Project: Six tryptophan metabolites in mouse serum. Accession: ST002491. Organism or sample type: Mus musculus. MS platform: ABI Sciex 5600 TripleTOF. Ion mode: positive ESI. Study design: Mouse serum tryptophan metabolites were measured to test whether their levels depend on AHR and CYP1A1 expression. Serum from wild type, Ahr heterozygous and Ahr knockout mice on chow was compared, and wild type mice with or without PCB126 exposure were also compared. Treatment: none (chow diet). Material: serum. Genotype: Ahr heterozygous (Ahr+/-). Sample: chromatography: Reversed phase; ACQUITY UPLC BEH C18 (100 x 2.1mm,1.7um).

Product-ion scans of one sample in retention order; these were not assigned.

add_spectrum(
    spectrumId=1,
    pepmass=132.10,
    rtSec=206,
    mass_to_charge=[55.0534, 55.9333, 62.9285, 71.9282, 72.9360, 73.9355, 86.0948, 89.9375, 90.9026, 90.9429, 113.9584],
    RelativeIntensity=[340, 1144, 409, 535, 2031, 394, 1648, 761, 10000, 328, 1101]
)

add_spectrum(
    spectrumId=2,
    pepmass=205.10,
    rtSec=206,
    mass_to_charge=[91.0500, 115.0544, 130.9240, 145.0606, 146.0596, 149.0266, 159.0870, 188.0796, 205.1023],
    RelativeIntensity=[6961, 2607, 3710, 2927, 6854, 5936, 3067, 10000, 1740]
)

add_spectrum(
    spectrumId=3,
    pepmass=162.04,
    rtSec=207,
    mass_to_charge=[70.0656, 72.9367, 73.0275, 82.0164, 99.9763, 116.0654],
    RelativeIntensity=[628, 427, 10000, 1359, 1000, 1077]
)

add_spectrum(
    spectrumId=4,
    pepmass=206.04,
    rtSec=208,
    mass_to_charge=[73.0295, 132.0415, 146.8974, 150.0302],
    RelativeIntensity=[3305, 10000, 2344, 9474]
)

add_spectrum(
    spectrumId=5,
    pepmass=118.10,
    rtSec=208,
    mass_to_charge=[55.0581, 55.9341, 56.9420, 57.9329, 58.0648, 59.0731, 59.9280, 70.0644, 71.9289, 72.0797, 72.9373, 76.9326, 89.9383],
    RelativeIntensity=[233, 1035, 395, 646, 10000, 2908, 243, 263, 2021, 801, 5566, 643, 1555]
)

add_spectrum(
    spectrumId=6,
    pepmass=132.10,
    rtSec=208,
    mass_to_charge=[55.9333, 62.9283, 71.9294, 72.9352, 73.9382, 73.9425, 86.0599, 86.0959, 89.9386, 90.9015, 90.9342, 113.9554, 113.9624],
    RelativeIntensity=[590, 552, 919, 3455, 665, 399, 718, 933, 2590, 10000, 295, 248, 495]
)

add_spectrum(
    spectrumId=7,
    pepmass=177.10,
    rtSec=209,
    mass_to_charge=[55.0544, 55.9355, 56.9402, 65.0380, 72.9353, 72.9421, 89.9395, 93.0322, 94.8985, 100.9259, 117.9347, 121.0293, 135.9208, 149.0267],
    RelativeIntensity=[737, 3899, 1536, 1201, 1272, 1272, 2825, 3831, 726, 499, 3774, 5190, 5933, 10000]
)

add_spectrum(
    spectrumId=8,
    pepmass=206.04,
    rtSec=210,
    mass_to_charge=[73.0281, 131.9290, 161.0860, 189.0668, 206.0401],
    RelativeIntensity=[4465, 6001, 4421, 7183, 10000]
)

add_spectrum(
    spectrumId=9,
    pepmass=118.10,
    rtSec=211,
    mass_to_charge=[55.9340, 58.0646, 59.0725, 71.9279, 72.0812, 72.9371, 76.9312, 89.9394],
    RelativeIntensity=[1888, 10000, 2109, 1950, 222, 4478, 305, 1871]
)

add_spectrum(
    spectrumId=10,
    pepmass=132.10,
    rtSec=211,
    mass_to_charge=[55.9331, 62.9304, 68.0502, 69.0717, 71.9307, 72.9294, 72.9379, 73.9382, 86.0948, 89.9374, 90.9029, 90.9366, 91.0578, 113.9636],
    RelativeIntensity=[734, 1385, 318, 320, 1225, 1107, 1683, 1237, 1209, 499, 10000, 245, 245, 411]
)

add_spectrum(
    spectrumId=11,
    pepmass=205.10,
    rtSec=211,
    mass_to_charge=[74.0321, 77.0432, 84.0806, 115.0534, 120.0786, 130.0622, 146.0641, 149.0183, 149.0347, 159.0100, 188.0701],
    RelativeIntensity=[10000, 3401, 7993, 8311, 6367, 8838, 9365, 9458, 7095, 2443, 5312]
)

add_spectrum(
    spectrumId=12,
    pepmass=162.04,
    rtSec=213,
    mass_to_charge=[55.9345, 70.0646, 73.0283, 82.0154, 98.9635, 107.0578, 116.0452, 116.0719],
    RelativeIntensity=[607, 1530, 10000, 276, 1010, 420, 219, 2864]
)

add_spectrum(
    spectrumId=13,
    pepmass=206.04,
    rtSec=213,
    mass_to_charge=[73.0125, 73.0298, 160.0368],
    RelativeIntensity=[3376, 7598, 10000]
)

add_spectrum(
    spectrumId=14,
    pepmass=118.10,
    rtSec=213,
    mass_to_charge=[55.9345, 58.0647, 59.0718, 71.9294, 72.0816, 72.9367, 76.9307, 89.9412, 98.9642],
    RelativeIntensity=[1159, 10000, 2333, 2034, 369, 3291, 381, 419, 216]
)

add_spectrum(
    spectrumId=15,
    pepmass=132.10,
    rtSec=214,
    mass_to_charge=[55.9335, 56.9308, 71.9274, 72.9356, 73.9367, 86.0954, 89.9392, 90.9024, 90.9394, 102.9487, 113.9572],
    RelativeIntensity=[2006, 681, 765, 4363, 1040, 488, 499, 10000, 287, 305, 562]
)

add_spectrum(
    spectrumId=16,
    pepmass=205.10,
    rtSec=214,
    mass_to_charge=[72.9348, 130.0632, 130.9274, 146.0618, 149.0211, 163.9636, 188.0718, 205.0977],
    RelativeIntensity=[2668, 1188, 7153, 3777, 1272, 6670, 10000, 4475]
)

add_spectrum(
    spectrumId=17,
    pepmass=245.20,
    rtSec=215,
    mass_to_charge=[165.0481],
    RelativeIntensity=[10000]
)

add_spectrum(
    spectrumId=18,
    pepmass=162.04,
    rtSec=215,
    mass_to_charge=[57.9352, 70.0639, 72.0772, 73.0272, 82.0152, 98.9607, 99.9708, 116.0734, 134.0699, 146.0939, 162.0426],
    RelativeIntensity=[590, 1081, 877, 10000, 2925, 1028, 258, 1948, 299, 1249, 2302]
)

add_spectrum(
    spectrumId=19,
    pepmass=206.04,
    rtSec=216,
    mass_to_charge=[73.0318, 160.0319, 160.0971],
    RelativeIntensity=[10000, 3701, 7402]
)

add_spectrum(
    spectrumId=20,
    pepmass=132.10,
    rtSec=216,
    mass_to_charge=[55.9362, 58.0664, 61.9271, 62.9283, 71.9294, 72.9356, 73.9375, 86.0953, 89.9340, 89.9427, 90.9013, 90.9401],
    RelativeIntensity=[2069, 391, 269, 203, 2000, 4565, 661, 1268, 324, 1702, 10000, 977]
)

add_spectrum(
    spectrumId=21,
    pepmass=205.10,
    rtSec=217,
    mass_to_charge=[55.9329, 65.0440, 84.0102, 87.9836, 118.0666, 146.0664, 162.0507, 188.0298, 188.0687],
    RelativeIntensity=[1688, 3640, 1034, 6348, 6538, 10000, 7661, 2063, 8457]
)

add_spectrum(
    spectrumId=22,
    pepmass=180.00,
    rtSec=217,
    mass_to_charge=[120.9536],
    RelativeIntensity=[10000]
)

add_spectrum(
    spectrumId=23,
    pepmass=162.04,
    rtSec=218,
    mass_to_charge=[55.0534, 56.0610, 56.9452, 58.9447, 70.0641, 72.0796, 73.0292, 73.0828, 79.0530, 84.9583, 98.9628, 99.9744, 116.0671, 143.8967],
    RelativeIntensity=[2397, 1478, 1083, 1378, 3154, 609, 10000, 1703, 958, 662, 1428, 718, 4680, 1292]
)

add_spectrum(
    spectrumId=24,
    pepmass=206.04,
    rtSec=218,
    mass_to_charge=[73.0247, 147.0651, 162.0966],
    RelativeIntensity=[6709, 4761, 10000]
)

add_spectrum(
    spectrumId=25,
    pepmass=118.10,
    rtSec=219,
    mass_to_charge=[55.0542, 55.9331, 56.0488, 56.9411, 57.0569, 58.0643, 59.0719, 59.9356, 71.9293, 72.0816, 72.9364, 76.9340, 89.9394],
    RelativeIntensity=[1970, 961, 281, 404, 364, 10000, 2737, 249, 1663, 2236, 4766, 517, 2026]
)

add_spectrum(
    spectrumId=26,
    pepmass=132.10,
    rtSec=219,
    mass_to_charge=[55.9327, 62.9315, 71.9274, 72.9383, 73.9360, 86.0989, 89.9381, 90.9024, 90.9348, 90.9425, 113.9577],
    RelativeIntensity=[1497, 394, 912, 3857, 1017, 1228, 627, 10000, 473, 631, 1148]
)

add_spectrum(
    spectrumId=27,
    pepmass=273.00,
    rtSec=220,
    mass_to_charge=[140.1039, 167.1183, 185.0629, 185.1262, 186.0291, 231.1326, 254.8420],
    RelativeIntensity=[10000, 6168, 1602, 1603, 2410, 896, 1880]
)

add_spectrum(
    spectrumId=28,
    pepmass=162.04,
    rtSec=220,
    mass_to_charge=[55.9343, 57.9365, 70.0636, 73.0290, 82.0147, 85.0251, 102.0960, 116.0709],
    RelativeIntensity=[983, 214, 1493, 10000, 425, 519, 853, 3154]
)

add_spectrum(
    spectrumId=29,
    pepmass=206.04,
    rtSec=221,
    mass_to_charge=[73.0310],
    RelativeIntensity=[10000]
)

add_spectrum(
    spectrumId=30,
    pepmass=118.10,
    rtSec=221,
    mass_to_charge=[55.0536, 55.9337, 56.9459, 56.9643, 58.0649, 59.0730, 71.9288, 72.9377, 89.9370, 89.9429, 91.0559],
    RelativeIntensity=[223, 1536, 226, 226, 10000, 3347, 1259, 3463, 213, 462, 215]
)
